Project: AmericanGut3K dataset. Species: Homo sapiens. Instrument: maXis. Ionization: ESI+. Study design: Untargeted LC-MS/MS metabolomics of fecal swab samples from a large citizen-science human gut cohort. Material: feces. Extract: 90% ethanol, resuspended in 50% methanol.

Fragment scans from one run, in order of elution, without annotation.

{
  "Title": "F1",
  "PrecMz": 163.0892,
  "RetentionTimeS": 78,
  "mzs": [120.0806,103.0554,116.9725,131.0527,121.0781,149.0627,152.9675,119.9473,120.0392,146.0846,103.0210,118.0675],
  "intensities": [100.0,11.8,10.4,6.6,6.4,6.4,6.2,5.7,5.7,5.5,5.0,4.7]
}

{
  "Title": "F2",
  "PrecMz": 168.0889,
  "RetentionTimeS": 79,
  "mzs": [121.0838,120.0791,122.0877,149.1086],
  "intensities": [100.0,25.4,10.6,4.1]
}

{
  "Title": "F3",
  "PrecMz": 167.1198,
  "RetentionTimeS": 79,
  "mzs": [120.0804,121.0835],
  "intensities": [100.0,10.4]
}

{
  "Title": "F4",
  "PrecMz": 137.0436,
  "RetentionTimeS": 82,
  "mzs": [137.0449,110.0327,111.0408,95.0609,119.0172,82.0406,118.9404,81.0663,107.9940],
  "intensities": [100.0,16.1,13.4,12.6,9.6,9.2,7.3,6.9,6.5]
}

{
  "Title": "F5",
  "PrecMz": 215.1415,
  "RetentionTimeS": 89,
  "mzs": [116.0719,165.0586,143.9975,137.0854,158.0284,196.0900,152.9555,173.1581,179.1390,117.0752,193.9782,119.0111,198.1851,162.9256],
  "intensities": [100.0,10.5,9.8,9.1,9.1,9.1,8.8,8.5,8.5,8.2,8.2,7.8,7.5,6.9]
}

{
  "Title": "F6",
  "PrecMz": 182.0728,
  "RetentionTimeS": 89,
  "mzs": [141.9572,163.0860,159.9643,150.1180,164.0855,147.0933,166.0949,137.0800,147.0658,84.9587,145.9327,97.9570],
  "intensities": [100.0,74.4,70.5,52.6,42.3,38.5,30.8,25.6,25.6,23.1,23.1,20.5]
}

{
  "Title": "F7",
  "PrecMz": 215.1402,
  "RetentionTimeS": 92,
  "mzs": [116.0689,215.1416,117.0741,149.9064,84.9630,137.0953,127.0571,179.1454,171.0886,196.9149,169.0653,196.0791,170.9669],
  "intensities": [100.0,57.6,9.3,7.7,7.5,6.8,6.4,6.4,5.5,5.1,4.9,4.9,4.6]
}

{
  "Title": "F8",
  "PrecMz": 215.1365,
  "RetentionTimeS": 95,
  "mzs": [215.1398,116.0696,206.9148,119.0569,118.0844,108.0856,139.0939,206.0423,129.1640,157.1022],
  "intensities": [100.0,78.8,9.5,6.1,5.7,5.3,4.7,3.8,3.6,3.6]
}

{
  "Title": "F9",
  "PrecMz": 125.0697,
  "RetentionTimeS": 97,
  "mzs": [84.9605,125.0701,102.9693,110.0806,80.0495,110.0469,102.9550],
  "intensities": [100.0,72.2,16.1,12.8,10.7,7.0,6.4]
}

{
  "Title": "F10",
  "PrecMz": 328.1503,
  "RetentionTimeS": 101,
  "mzs": [310.1286,292.1165,264.1218,132.0810,311.1315,120.0802,166.0856,161.0688,293.1225,178.0867],
  "intensities": [100.0,18.4,14.0,9.9,9.5,8.9,8.2,5.3,4.9,4.6]
}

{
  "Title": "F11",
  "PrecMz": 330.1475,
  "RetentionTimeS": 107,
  "mzs": [310.1284,311.1344,292.1168,264.1268,120.0791,132.0805,245.0998,265.1242,166.0852,293.1172,244.0970,328.1388,195.1225,310.0678],
  "intensities": [100.0,26.3,24.8,23.7,17.7,12.4,10.3,10.2,9.6,7.2,6.4,6.4,6.0,4.3]
}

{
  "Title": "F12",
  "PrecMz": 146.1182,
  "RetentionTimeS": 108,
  "mzs": [146.1144,128.1059,128.0476,122.0149,86.0992,74.9519,130.9506,129.9878,129.1333,130.0231],
  "intensities": [100.0,90.1,65.4,43.2,42.0,38.3,25.9,24.7,23.4,21.0]
}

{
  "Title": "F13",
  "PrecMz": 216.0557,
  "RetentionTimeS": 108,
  "mzs": [116.0707,117.0774,196.9083],
  "intensities": [100.0,4.8,4.8]
}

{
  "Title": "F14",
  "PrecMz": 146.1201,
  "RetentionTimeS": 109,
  "mzs": [128.0490,128.1005,129.0970,104.1064,104.0416,117.9694,130.1436,113.0085,120.0800,117.9466,116.9962,119.0498],
  "intensities": [100.0,75.0,63.3,53.0,50.0,47.1,41.2,39.7,38.3,35.3,32.4,32.4]
}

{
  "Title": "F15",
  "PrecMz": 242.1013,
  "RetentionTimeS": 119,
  "mzs": [242.1018,196.0533,165.1023,156.9759,224.1441,132.0796,125.1100,84.0451,132.1055,220.0318,197.1313],
  "intensities": [100.0,15.9,12.3,9.1,8.7,8.1,7.8,7.1,6.8,6.8,5.5]
}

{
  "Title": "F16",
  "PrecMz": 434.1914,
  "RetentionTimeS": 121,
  "mzs": [434.1872,201.0671,257.1941,112.1118,114.9713,171.1133,289.1790,381.3538,81.0697,266.0954,415.2431,129.1347,271.1616,411.8506],
  "intensities": [100.0,11.7,11.7,9.3,8.7,8.7,8.2,8.2,7.9,7.9,7.6,7.1,6.3,6.0]
}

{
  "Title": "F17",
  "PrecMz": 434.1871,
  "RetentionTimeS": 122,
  "mzs": [434.1876,323.1634,169.0938,192.0455,198.1554,193.0930,407.0339,404.1466,381.1310,413.1295,212.1723,251.1837,354.1236,127.0839],
  "intensities": [100.0,8.8,7.3,7.3,7.3,6.7,6.6,6.1,5.6,5.6,5.1,5.1,5.1,4.9]
}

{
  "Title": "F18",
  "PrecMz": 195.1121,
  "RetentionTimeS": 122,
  "mzs": [195.1144,149.1086,135.0443,133.0852,142.9717,84.0823,137.1003,179.0879,150.1104,154.9627,187.1096,183.0538,150.0582],
  "intensities": [100.0,23.3,11.3,7.9,5.6,4.6,4.4,4.4,3.9,3.9,3.7,3.5,3.4]
}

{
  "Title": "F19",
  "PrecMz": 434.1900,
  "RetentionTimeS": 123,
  "mzs": [434.1855,201.0690,252.0876,183.1147,161.0773,218.0970,351.1625,374.1634,393.1657,416.1805,416.2238,323.1591,387.1981,276.0799],
  "intensities": [100.0,18.1,12.5,12.0,10.3,9.8,9.8,8.6,8.6,8.3,8.3,7.8,7.8,7.6]
}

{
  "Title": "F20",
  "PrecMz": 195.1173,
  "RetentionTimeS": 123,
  "mzs": [195.1142,135.0486,150.1105,179.1128,89.0602,149.1076,109.0731,151.0855,136.9235,135.0909,185.8109,133.0775,138.0520,176.9362],
  "intensities": [100.0,14.5,9.0,8.7,7.0,7.0,6.8,6.6,6.4,6.2,6.2,6.0,5.8,5.8]
}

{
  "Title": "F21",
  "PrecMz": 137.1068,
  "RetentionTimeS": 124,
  "mzs": [137.1076,118.9267,126.9732],
  "intensities": [100.0,3.9,2.5]
}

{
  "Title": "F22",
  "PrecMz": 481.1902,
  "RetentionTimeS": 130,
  "mzs": [481.1911,137.9897,194.1087,204.0870,282.1440,430.0063,444.1436,213.1010,201.0686,217.1021,421.1745,159.0950,263.1487,220.1089],
  "intensities": [100.0,4.9,4.6,4.3,4.2,3.9,3.9,3.6,3.4,3.4,3.4,3.3,3.2,3.1]
}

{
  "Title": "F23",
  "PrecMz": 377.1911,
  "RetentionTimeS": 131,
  "mzs": [377.1917,216.1230,341.1707,293.1498,342.1779,215.1405,359.1841,217.1256,234.1317,198.1133,116.0712,360.1809,215.0835,323.1559],
  "intensities": [100.0,82.7,80.5,52.0,42.0,41.5,40.6,26.2,25.2,20.9,18.5,14.7,10.4,10.4]
}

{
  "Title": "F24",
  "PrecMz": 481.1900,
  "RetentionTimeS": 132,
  "mzs": [481.1904,143.0717,388.6601,227.2070,187.1425,479.6816,103.0883,213.0983,175.0844,189.1221,213.1265,319.1321,463.1876,271.9949],
  "intensities": [100.0,4.7,3.6,2.8,2.7,2.7,2.6,2.6,2.5,2.5,2.5,2.5,2.5,2.4]
}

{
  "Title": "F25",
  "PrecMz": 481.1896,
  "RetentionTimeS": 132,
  "mzs": [481.1907,463.1832,421.1729,479.2243,162.0833,183.0223,112.9909,249.0737,284.1690,319.1324,243.1200,479.1644,177.1001,271.1062],
  "intensities": [100.0,7.6,6.4,5.0,4.1,3.7,3.3,3.3,3.3,3.2,3.1,3.1,3.1,3.1]
}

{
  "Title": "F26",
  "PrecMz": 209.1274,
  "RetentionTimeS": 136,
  "mzs": [209.1279,149.1071,191.1176,150.1099,192.1208,163.1237],
  "intensities": [100.0,22.0,14.0,3.8,1.6,1.2]
}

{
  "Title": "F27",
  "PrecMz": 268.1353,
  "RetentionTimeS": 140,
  "mzs": [167.1154,268.1362,168.1182,235.1082,120.0821],
  "intensities": [100.0,46.2,9.2,4.8,4.1]
}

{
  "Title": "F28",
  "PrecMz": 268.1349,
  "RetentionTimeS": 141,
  "mzs": [167.1145,268.1347,253.1273,166.0897,168.1190,103.0393,235.1175,89.0618,239.1548],
  "intensities": [100.0,38.3,25.6,11.6,10.4,9.1,6.3,4.2,4.1]
}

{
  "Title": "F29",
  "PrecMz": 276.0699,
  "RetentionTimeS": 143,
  "mzs": [276.0693,258.0598,217.1068,149.0056,188.0144,160.0970,216.0121,190.0298,84.0800,171.0783,144.0777,215.0381,101.0036,137.0038],
  "intensities": [100.0,13.3,11.8,4.7,3.1,3.0,3.0,3.0,2.8,2.5,2.3,2.3,2.3,2.1]
}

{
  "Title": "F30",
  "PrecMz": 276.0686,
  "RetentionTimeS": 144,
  "mzs": [276.0688,258.0547,190.0311,259.1082,188.0169,259.0606,149.0075,185.1138,126.0967,120.0797,233.1365,260.1015,231.1150,274.2899],
  "intensities": [100.0,6.1,5.2,3.4,3.3,3.2,3.1,3.0,2.9,2.5,2.4,2.4,2.2,2.1]
}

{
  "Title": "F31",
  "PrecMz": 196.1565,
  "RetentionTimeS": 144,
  "mzs": [196.1559,113.0829,84.0806,89.0554,145.0704,136.1008,97.0272,124.0982,191.1612],
  "intensities": [100.0,8.4,5.7,3.4,3.0,2.8,2.7,2.4,1.8]
}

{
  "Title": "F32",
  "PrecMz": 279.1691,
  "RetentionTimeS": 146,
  "mzs": [279.1691,261.1590,84.0815,136.0735,267.1378,134.0577,216.2736,217.1402,236.1018,233.1274,202.1187,128.1021,135.0875,168.0372],
  "intensities": [100.0,26.2,21.8,21.8,15.5,14.7,13.5,13.1,13.1,12.3,11.9,11.5,11.5,11.5]
}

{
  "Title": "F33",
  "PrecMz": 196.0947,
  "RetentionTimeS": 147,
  "mzs": [196.0966,164.0910,137.0714,158.0511,161.1154,172.1282,84.0813,187.0902,89.0595,125.0932,181.9788,193.8631,177.9952,100.9432],
  "intensities": [100.0,6.0,5.3,4.9,4.7,4.7,4.6,4.1,3.8,3.8,3.8,3.8,3.7,3.5]
}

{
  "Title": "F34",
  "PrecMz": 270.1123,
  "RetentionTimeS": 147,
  "mzs": [270.1143,226.1232,209.0809,166.0901,207.0962,142.1244,225.1214,224.1076,176.0730,196.0719,197.0854,184.0730,187.9639,191.0743],
  "intensities": [100.0,18.8,8.0,7.2,6.0,4.4,4.3,4.2,3.8,3.8,3.6,3.4,3.4,3.3]
}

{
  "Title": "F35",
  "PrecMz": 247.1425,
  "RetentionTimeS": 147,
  "mzs": [188.0708,146.0606,247.1452,189.0744,144.0798,118.0619,174.0813,143.0726,170.0625,215.1193,223.0607,155.0462,148.1060,145.0810],
  "intensities": [100.0,38.5,27.1,18.0,16.8,11.2,8.4,7.4,7.2,6.7,6.0,5.7,5.5,5.3]
}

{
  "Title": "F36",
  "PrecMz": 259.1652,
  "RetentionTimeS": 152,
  "mzs": [241.1554,259.1633,142.1217,185.1284,159.1492,242.1556,86.0948,203.1385,143.1247,168.1038,186.1344,169.1030,186.1057],
  "intensities": [100.0,54.3,42.9,20.2,17.8,15.9,11.7,8.8,7.8,7.1,4.4,4.3,4.3]
}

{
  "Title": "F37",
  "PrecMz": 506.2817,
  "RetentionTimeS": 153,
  "mzs": [327.2021,328.2024,89.0599,506.2783,133.0869,349.1907,177.1141,329.2055,487.1972,412.2667,489.2634],
  "intensities": [100.0,16.4,14.9,14.3,10.8,8.6,7.7,5.1,4.8,4.6,4.4]
}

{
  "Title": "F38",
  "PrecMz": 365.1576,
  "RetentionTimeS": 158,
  "mzs": [365.1582,363.1618,305.1603,136.0727,170.0880,285.0501,121.1073,339.0533,189.0694,111.0795,263.1221],
  "intensities": [100.0,37.0,2.7,2.5,1.9,1.9,1.8,1.7,1.7,1.6,1.6]
}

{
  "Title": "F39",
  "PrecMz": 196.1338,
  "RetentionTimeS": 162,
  "mzs": [196.1331,178.1244,177.0939,167.1060,154.0838,155.0519,89.0641,161.0946,149.1086,172.9651,173.1254,93.0592,137.0983,150.1240],
  "intensities": [100.0,17.1,14.3,13.1,11.2,10.7,9.8,7.9,7.4,7.1,6.9,6.7,5.5,5.5]
}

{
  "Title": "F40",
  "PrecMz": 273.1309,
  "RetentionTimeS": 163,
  "mzs": [273.1313,100.0737,256.1431,130.0683,143.1200,113.0806,177.0270,103.1239,189.0565,227.0275,170.0365,125.0722,259.0880,197.1035],
  "intensities": [100.0,17.8,17.6,13.0,9.8,8.8,8.8,8.6,7.8,7.8,6.6,6.4,6.4,6.1]
}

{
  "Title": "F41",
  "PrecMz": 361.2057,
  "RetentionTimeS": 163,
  "mzs": [126.0952,201.1188,246.1317,231.1790,132.1006,118.0846,140.1067,341.1742,342.1953,208.0575,198.1316,313.2217,285.1348,359.1925],
  "intensities": [100.0,74.5,61.3,49.1,48.1,43.4,40.6,40.6,37.7,35.8,34.9,34.0,33.0,33.0]
}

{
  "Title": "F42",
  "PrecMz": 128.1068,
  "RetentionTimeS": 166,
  "mzs": [128.1050,86.0948,111.0833],
  "intensities": [100.0,79.5,5.2]
}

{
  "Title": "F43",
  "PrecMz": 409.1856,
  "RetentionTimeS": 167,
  "mzs": [407.1888,409.1869,349.1832],
  "intensities": [100.0,13.0,10.6]
}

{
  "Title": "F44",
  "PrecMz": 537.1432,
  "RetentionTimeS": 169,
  "mzs": [371.0791,223.0288,241.0376,205.0194,372.0857,389.0899,373.0892,224.0298,242.0410,390.0989,179.0400,206.0123],
  "intensities": [100.0,85.6,75.7,29.9,23.9,9.0,7.4,6.7,6.0,4.2,4.0,4.0]
}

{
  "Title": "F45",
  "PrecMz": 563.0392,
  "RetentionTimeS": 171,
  "mzs": [293.0145,294.0184,295.0106],
  "intensities": [100.0,16.6,14.6]
}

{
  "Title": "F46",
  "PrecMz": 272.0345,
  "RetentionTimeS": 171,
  "mzs": [156.0110,108.0441,92.0487,157.0144,272.0345,116.0261],
  "intensities": [100.0,18.3,16.5,6.0,5.4,5.4]
}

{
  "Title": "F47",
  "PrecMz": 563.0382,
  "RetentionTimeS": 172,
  "mzs": [293.0133,294.0153,295.0151,271.0319,560.3243,311.0272,560.7307],
  "intensities": [100.0,13.4,11.2,10.8,8.2,5.4,4.3]
}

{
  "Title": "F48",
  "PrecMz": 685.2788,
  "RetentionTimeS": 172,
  "mzs": [415.2536,133.0854,416.2563,89.0590,156.0115,271.0321,177.1114],
  "intensities": [100.0,34.3,22.0,19.6,15.1,14.8,7.2]
}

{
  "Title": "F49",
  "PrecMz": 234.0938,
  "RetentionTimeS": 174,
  "mzs": [86.0956,234.0935,183.0765,102.0831,168.0421,211.1371,126.0514,171.0264,186.0523,205.0748,205.1137,174.0603,189.0235],
  "intensities": [100.0,56.2,9.9,6.1,6.1,6.1,5.9,4.8,4.1,4.1,4.1,4.0,4.0]
}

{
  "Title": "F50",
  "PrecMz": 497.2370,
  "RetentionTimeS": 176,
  "mzs": [497.2364,89.0588,324.1357,361.1712,320.1197,495.2289,450.8948,463.2484,383.2781,99.0454,219.1300,237.1506,152.0654,119.0583],
  "intensities": [100.0,1.9,1.9,1.9,1.6,1.6,1.5,1.4,1.4,1.3,1.3,1.3,1.3,1.2]
}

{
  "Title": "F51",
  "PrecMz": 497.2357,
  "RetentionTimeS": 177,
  "mzs": [497.2352,495.2454,237.0210,346.2551,322.1229,437.2268,147.0108,189.1292,441.2666,173.0632,203.1185,470.1350,124.1038,220.0727],
  "intensities": [100.0,7.1,1.7,1.5,1.5,1.3,1.2,1.2,1.2,1.1,1.1,1.1,1.1,1.1]
}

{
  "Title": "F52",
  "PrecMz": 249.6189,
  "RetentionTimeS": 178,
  "mzs": [227.1053,205.0877,174.0716,207.0538,233.0667,163.0260,183.0783,189.0496,152.0581,145.0164,191.0506,228.1152,243.7770,208.1181],
  "intensities": [100.0,35.5,23.4,23.2,18.1,17.9,16.9,16.9,13.8,12.8,12.1,11.8,10.1,9.9]
}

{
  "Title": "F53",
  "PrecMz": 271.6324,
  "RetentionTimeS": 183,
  "mzs": [249.1161,189.0439,233.0669,251.0785,163.0262,218.1062,207.0539,145.0191,227.1031,161.0637,174.0722,196.0852,116.0697,195.0637],
  "intensities": [100.0,32.7,27.4,27.4,26.7,24.9,22.2,21.8,20.6,18.3,12.7,12.1,11.3,10.9]
}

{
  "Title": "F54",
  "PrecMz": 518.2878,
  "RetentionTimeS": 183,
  "mzs": [503.3069,133.0850,89.0592,177.1117,504.3090,221.1380,103.0376,87.0433],
  "intensities": [100.0,47.3,40.4,20.6,15.1,7.6,5.6,4.1]
}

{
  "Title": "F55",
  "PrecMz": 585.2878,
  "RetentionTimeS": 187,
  "mzs": [585.2878,583.2950,525.2787],
  "intensities": [100.0,61.3,8.1]
}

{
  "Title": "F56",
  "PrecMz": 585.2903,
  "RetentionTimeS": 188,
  "mzs": [583.2931,585.2939,525.2886,526.2923],
  "intensities": [100.0,18.4,13.5,4.1]
}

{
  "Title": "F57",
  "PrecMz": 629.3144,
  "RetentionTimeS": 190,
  "mzs": [629.3157,89.0587,350.1886,175.0989,481.0119,315.1555,436.1142,97.1018,520.9924,566.5383,377.0952,329.1493,515.0463,177.1055],
  "intensities": [100.0,2.1,1.3,1.2,1.1,1.1,1.1,1.1,1.1,1.1,1.0,1.0,1.0,1.0]
}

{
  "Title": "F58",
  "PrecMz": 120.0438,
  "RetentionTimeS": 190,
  "mzs": [120.0441,92.0493,107.8449,103.0551,113.9632],
  "intensities": [100.0,21.4,7.2,6.1,4.9]
}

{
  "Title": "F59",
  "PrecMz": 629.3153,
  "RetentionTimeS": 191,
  "mzs": [629.3139,627.3213,569.3130,570.3235,315.1506],
  "intensities": [100.0,62.1,8.1,3.7,3.0]
}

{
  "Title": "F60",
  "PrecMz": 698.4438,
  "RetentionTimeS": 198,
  "mzs": [696.4381,679.4117,89.0594,133.0861,177.1122,698.4433,680.4150],
  "intensities": [100.0,27.7,25.9,25.0,9.9,8.8,7.5]
}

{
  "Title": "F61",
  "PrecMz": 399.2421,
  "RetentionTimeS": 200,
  "mzs": [89.0587,133.0869,177.1130,382.2230,87.0448,145.0885,339.2071,175.0977,219.1292,307.1334,288.1743,155.1030,276.1268,383.2291],
  "intensities": [100.0,71.6,58.0,26.6,21.3,14.5,13.3,11.2,11.2,11.2,11.0,10.8,10.6,10.6]
}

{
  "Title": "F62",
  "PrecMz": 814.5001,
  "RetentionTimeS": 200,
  "mzs": [814.4983,133.0868,797.4789,177.1107,89.0586,812.4114,798.4731,133.0671,221.1380,145.0858,131.0726,725.5762,265.1657,87.0465],
  "intensities": [100.0,39.7,26.7,24.2,15.8,10.5,9.7,8.7,8.7,8.1,7.8,7.4,5.8,5.6]
}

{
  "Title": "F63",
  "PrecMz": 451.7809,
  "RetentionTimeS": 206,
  "mzs": [89.0587,133.0862,177.1122,443.2684,236.1466,257.1541,280.1737,192.1159,283.1812,443.7742,451.7838,166.0953,189.1121,335.1845],
  "intensities": [100.0,75.5,46.8,22.0,15.6,12.5,12.2,10.5,9.9,9.8,9.6,9.4,9.3,9.2]
}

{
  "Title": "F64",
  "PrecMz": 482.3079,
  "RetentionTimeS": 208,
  "mzs": [89.0597,465.2786,465.7836,133.0850,473.7960,476.2754,177.1116,466.2869,474.2910,476.7806,90.0629,437.2384,134.0886,195.1231],
  "intensities": [100.0,86.1,48.0,41.2,36.8,32.1,27.6,20.3,19.4,16.3,15.2,14.4,12.0,10.5]
}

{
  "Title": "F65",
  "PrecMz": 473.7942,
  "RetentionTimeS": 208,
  "mzs": [133.0866,89.0586,177.1111,221.1410,465.2805,473.7967,145.0867,393.2070,305.1591,103.0379,215.1271,327.1981,443.2740,131.0692],
  "intensities": [100.0,69.8,43.1,30.7,20.5,13.0,12.2,11.9,11.1,10.0,9.9,9.5,9.5,8.6]
}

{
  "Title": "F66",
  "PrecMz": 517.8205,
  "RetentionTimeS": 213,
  "mzs": [89.0590,133.0868,177.1131,509.3116,87.0405,509.8146,280.1737,101.0581,144.0780,510.3141,134.0899,221.1389,427.2406,516.2659],
  "intensities": [100.0,97.1,43.1,32.2,19.3,18.2,16.5,14.3,11.3,11.1,10.9,10.7,10.6,10.4]
}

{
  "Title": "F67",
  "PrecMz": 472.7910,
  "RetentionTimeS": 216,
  "mzs": [133.0863,89.0588,177.1110,199.1246,221.1375,155.0995,102.0667,80.0558,87.0452,146.0947,103.0380,465.7836,124.0778,243.1524],
  "intensities": [100.0,85.1,57.8,22.0,19.2,17.0,15.5,15.2,11.0,10.5,9.1,8.8,8.2,7.5]
}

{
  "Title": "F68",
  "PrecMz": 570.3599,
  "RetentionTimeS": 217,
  "mzs": [133.0851,561.8463,89.0575,564.3352,177.1112,562.3509,553.3364,553.8293,221.1348,562.8533,564.3008,265.1634,280.1728,509.3073],
  "intensities": [100.0,94.1,43.8,31.8,31.0,28.8,28.1,21.4,19.9,16.7,15.5,15.3,14.8,13.0]
}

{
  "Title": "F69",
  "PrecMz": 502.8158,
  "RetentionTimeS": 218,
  "mzs": [133.0854,89.0590,177.1115,221.1369,87.0431,199.1248,243.1512,134.0894,494.3102,210.1133,102.0668,124.0804,265.1674,166.0892],
  "intensities": [100.0,97.1,58.3,27.5,16.4,15.7,13.9,10.8,10.5,9.3,7.8,7.7,7.4,6.7]
}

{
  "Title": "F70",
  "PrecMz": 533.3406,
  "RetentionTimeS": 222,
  "mzs": [133.0847,89.0593,177.1108,103.0377,525.3314,516.3220,221.1389,533.3376,188.1020,87.0446,527.3058,243.1463,232.1267,524.8324],
  "intensities": [100.0,75.5,37.7,37.3,27.4,22.9,22.4,21.5,20.1,20.0,19.0,17.6,16.9,15.2]
}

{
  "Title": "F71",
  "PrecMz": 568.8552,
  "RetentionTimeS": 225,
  "mzs": [133.0863,89.0584,177.1115,221.1369,265.1664,568.8527,567.3009,243.1534,199.1288,155.1002,124.0822,560.3381,560.8439,232.1302],
  "intensities": [100.0,91.9,57.6,39.2,25.5,20.3,16.5,16.3,14.1,12.0,9.8,9.0,8.5,8.4]
}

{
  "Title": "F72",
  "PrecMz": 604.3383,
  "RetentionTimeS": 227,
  "mzs": [604.3353,602.3586,601.8619,133.0865,593.8459,593.3436,89.0590,594.3509,177.1120,144.0754,232.1258,601.3259,166.0908,254.1442],
  "intensities": [100.0,55.4,51.4,33.0,29.6,27.4,25.8,21.3,11.3,10.9,10.1,9.6,8.7,7.3]
}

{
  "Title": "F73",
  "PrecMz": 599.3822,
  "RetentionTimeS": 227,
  "mzs": [590.8687,89.0592,599.3795,133.0845,591.3723,177.1124,593.3490,591.8729,221.1376,295.6921,593.8470,232.1303,166.0908,276.1567],
  "intensities": [100.0,96.7,86.6,84.5,60.8,59.3,41.1,35.1,28.0,17.9,15.0,14.4,14.2,14.1]
}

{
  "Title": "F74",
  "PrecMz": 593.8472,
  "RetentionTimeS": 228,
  "mzs": [133.0849,89.0592,177.1125,221.1365,199.1243,243.1512,590.8679,591.3701,265.1652,87.0430,210.1189,276.1536,295.6941,124.0802],
  "intensities": [100.0,79.2,50.9,31.2,15.8,14.2,12.3,11.5,11.4,10.8,9.8,9.6,8.6,8.5]
}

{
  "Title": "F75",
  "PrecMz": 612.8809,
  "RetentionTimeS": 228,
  "mzs": [133.0852,89.0585,177.1119,221.1367,611.3206,265.1636,243.1521,612.8813,199.1267,134.0886,232.1281,254.1409,87.0424,102.0684],
  "intensities": [100.0,75.9,52.7,29.4,18.1,17.2,14.1,12.6,12.4,11.8,11.2,10.6,9.9,9.7]
}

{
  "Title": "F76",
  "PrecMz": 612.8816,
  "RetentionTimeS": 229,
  "mzs": [133.0857,89.0588,177.1128,221.1392,612.8812,611.3284,265.1653,243.1533,199.1219,124.0807,210.1160,134.0917,87.0448,397.2460],
  "intensities": [100.0,93.6,60.0,42.0,27.2,21.9,18.8,18.3,16.8,15.0,12.3,12.2,12.1,12.1]
}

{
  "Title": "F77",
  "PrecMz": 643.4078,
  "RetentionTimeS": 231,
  "mzs": [643.4084,634.8955,133.0854,89.0589,635.3987,637.3748,177.1119,637.8734,635.8940,221.1410,254.1428,144.0798,636.3994,178.1153],
  "intensities": [100.0,83.3,73.5,54.4,41.1,33.9,33.1,19.3,16.8,16.5,11.9,11.2,7.7,7.4]
}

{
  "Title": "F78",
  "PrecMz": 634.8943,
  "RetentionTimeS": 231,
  "mzs": [133.0853,89.0588,177.1121,221.1382,634.8924,633.3318,626.8801,243.1502,124.0808,199.1263,87.0418,295.6852,178.1147,239.1482],
  "intensities": [100.0,82.2,38.1,23.1,18.8,13.3,12.9,11.2,10.9,10.7,9.8,9.2,9.2,8.1]
}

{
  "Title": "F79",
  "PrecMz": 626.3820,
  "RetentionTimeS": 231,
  "mzs": [623.0309,133.0855,89.0585,177.1122,624.0369,221.1398,623.8753,199.1266,243.1513,155.0991,227.9281,288.9430,175.0966,287.1759],
  "intensities": [100.0,45.0,34.5,27.2,20.1,12.0,10.5,9.1,8.2,7.8,6.0,5.7,5.1,4.9]
}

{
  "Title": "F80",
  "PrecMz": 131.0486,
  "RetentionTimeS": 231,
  "mzs": [131.0479,103.0531,99.0095,98.0182,125.0044,117.0428,104.0596,120.9690,86.0925],
  "intensities": [100.0,52.5,7.0,6.4,5.4,5.0,4.8,4.7,3.3]
}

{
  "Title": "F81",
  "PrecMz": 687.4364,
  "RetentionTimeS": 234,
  "mzs": [687.4360,678.9235,133.0855,89.0586,679.4194,177.1100,679.9253,681.4007,155.0983,175.0965,681.9003,134.0899,117.0914,265.1673],
  "intensities": [100.0,58.4,50.9,38.4,30.0,25.6,17.8,11.3,8.3,6.6,6.3,5.6,5.6,5.4]
}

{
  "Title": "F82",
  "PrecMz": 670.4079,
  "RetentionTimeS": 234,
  "mzs": [133.0849,89.0586,667.8998,177.1116,221.1404,199.1238,265.1671,155.1012,144.0777,87.0420,668.3998,102.0681,663.8927,175.0943],
  "intensities": [100.0,92.6,41.4,38.0,31.3,28.2,21.3,20.8,18.5,18.3,17.9,17.0,10.8,10.2]
}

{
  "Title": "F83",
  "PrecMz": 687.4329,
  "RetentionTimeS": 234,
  "mzs": [687.4375,133.0861,678.9219,679.4235,89.0602,177.1108,679.9141,681.9056,221.1407,681.3889,124.0832,254.1443,175.0933,155.0989],
  "intensities": [100.0,66.7,59.5,39.9,38.8,30.4,18.6,17.9,17.6,11.3,11.1,8.8,8.7,8.6]
}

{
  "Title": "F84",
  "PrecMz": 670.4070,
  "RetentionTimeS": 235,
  "mzs": [89.0588,133.0866,177.1145,667.8950,102.0676,155.0984,668.4073,221.1348,146.0927,124.0782,103.0387,287.6902,659.3785,219.1207],
  "intensities": [100.0,78.6,64.7,30.0,29.4,29.1,27.4,23.1,21.8,20.5,19.1,18.2,17.8,16.8]
}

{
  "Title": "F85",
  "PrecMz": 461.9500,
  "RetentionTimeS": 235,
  "mzs": [89.0599,133.0848,177.1121,124.0807,155.0983,102.0674,146.0928,221.1389,144.0785,80.0543,199.1228,87.0455,168.1104,265.1595],
  "intensities": [100.0,93.8,86.3,42.3,33.9,31.4,19.8,16.5,16.4,12.4,12.4,9.7,7.7,7.3]
}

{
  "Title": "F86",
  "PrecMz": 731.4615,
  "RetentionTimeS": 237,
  "mzs": [731.4602,89.0589,133.0870,177.1079,722.9654,725.4218,221.1407,397.2369,103.0376,265.1659,723.9342,287.1819,729.3873,175.0953],
  "intensities": [100.0,43.1,42.3,24.8,21.4,15.7,12.9,9.9,9.7,9.5,9.5,9.1,9.1,8.7]
}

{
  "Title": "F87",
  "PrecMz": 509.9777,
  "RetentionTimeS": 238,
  "mzs": [133.0864,177.1140,89.0588,221.1398,144.0772,166.0913,188.1042,155.0988,243.1484,254.1447,210.1172,508.2073,273.1214,199.1271],
  "intensities": [100.0,79.1,78.6,73.2,41.6,36.5,27.4,25.4,24.9,24.5,22.3,21.5,20.6,17.6]
}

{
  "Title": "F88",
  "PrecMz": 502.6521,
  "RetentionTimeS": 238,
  "mzs": [89.0586,133.0867,177.1116,87.0442,124.0812,155.0990,221.1379,166.0915,188.1048,199.1290,144.0776,102.0676,80.0540,265.1624],
  "intensities": [100.0,96.0,65.7,30.2,29.4,29.2,22.5,21.6,18.8,18.2,16.6,16.4,13.9,13.9]
}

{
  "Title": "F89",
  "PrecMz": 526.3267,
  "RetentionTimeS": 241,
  "mzs": [133.0862,89.0591,177.1123,221.1381,199.1256,166.0902,155.0981,188.1035,87.0433,146.0933,243.1525,124.0812,265.1638,102.0665],
  "intensities": [100.0,82.6,51.6,32.6,31.1,19.3,19.2,19.1,15.4,14.6,14.0,13.1,9.9,9.6]
}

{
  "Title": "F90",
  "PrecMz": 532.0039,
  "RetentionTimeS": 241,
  "mzs": [89.0589,177.1139,133.0861,221.1398,199.1271,188.1009,232.1272,254.1479,80.0540,102.0672,131.0700,166.0891,87.0425,134.0874],
  "intensities": [100.0,74.6,71.8,54.2,31.5,27.2,20.4,17.9,17.7,15.5,15.3,15.3,13.5,13.5]
}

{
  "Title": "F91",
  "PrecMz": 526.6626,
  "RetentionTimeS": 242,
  "mzs": [133.0850,89.0592,177.1121,155.0988,221.1365,124.0800,166.0899,80.0545,102.0679,87.0432,178.1154,243.1513,164.1051,210.1154],
  "intensities": [100.0,76.2,54.9,42.5,33.7,27.9,27.6,26.1,21.0,17.1,15.1,15.1,14.9,14.3]
}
